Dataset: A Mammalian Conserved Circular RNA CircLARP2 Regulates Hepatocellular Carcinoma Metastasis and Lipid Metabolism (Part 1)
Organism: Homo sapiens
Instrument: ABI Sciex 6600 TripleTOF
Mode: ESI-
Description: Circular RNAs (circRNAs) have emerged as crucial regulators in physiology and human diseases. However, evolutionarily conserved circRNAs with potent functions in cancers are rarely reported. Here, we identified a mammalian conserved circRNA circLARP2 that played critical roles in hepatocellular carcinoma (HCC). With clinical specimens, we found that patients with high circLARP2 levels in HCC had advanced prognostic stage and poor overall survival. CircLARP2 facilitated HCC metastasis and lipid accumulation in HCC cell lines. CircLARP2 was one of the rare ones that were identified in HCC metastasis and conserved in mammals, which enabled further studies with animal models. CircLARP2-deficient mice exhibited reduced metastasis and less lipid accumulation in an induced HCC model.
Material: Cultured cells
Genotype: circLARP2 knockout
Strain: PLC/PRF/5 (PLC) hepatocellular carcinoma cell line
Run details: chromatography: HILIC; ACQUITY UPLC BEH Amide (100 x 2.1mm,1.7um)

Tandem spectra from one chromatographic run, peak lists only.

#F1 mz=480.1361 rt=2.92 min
78.957 7
152.993 11
196.047 7
224.077 7
253.206 15
255.227 100
283.259 21
344.094 11
345.106 47
436.267 7
462.277 7
462.298 7
480.141 11

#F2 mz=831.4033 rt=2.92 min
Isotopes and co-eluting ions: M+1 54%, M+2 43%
128.890 4
673.530 100
674.518 14
721.367 10
721.408 6
723.501 8
751.389 35
751.439 6
752.402 6
831.398 6

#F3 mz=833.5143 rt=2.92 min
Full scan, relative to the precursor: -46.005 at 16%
130.883 17
130.891 17
673.522 88
674.526 17
721.382 26
723.384 17
745.484 17
746.475 17
747.473 17
751.362 34
751.393 43
753.405 26
783.635 26
833.510 100

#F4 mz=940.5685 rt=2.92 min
391.222 2
833.506 2
857.419 2
857.505 25
858.473 2
858.518 4
904.365 2
937.587 2
937.626 2
940.571 100

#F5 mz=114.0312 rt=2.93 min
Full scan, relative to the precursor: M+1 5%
42.001 100

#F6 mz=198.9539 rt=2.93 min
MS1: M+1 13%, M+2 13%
42.001 20
43.001 80
92.024 20
96.961 20
116.925 20
119.035 100
120.033 20
144.033 20
163.039 20

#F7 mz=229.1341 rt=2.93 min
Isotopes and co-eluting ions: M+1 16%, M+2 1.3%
46.999 100
59.970 25
74.026 25
99.997 25
109.041 25
130.083 25
130.090 25
137.067 25

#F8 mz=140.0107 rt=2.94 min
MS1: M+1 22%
41.996 25
42.003 25
59.012 100

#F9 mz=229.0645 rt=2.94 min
41.998 17
47.000 68
57.975 17
72.989 17
87.009 17
91.052 17
94.928 17
116.049 34
128.048 51
130.064 51
141.011 17
142.066 34
158.059 100

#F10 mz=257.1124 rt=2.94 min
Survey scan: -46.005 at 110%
137.018 80
200.951 40
214.059 100
239.912 40

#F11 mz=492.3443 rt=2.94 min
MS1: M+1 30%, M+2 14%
78.960 9
134.039 4
137.015 2
140.010 2
168.045 2
196.031 4
196.041 4
214.059 7
224.066 4
267.224 4
267.240 4
338.981 4
456.017 4
492.339 100

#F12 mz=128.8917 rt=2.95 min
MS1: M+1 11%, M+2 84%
78.956 100
79.957 100
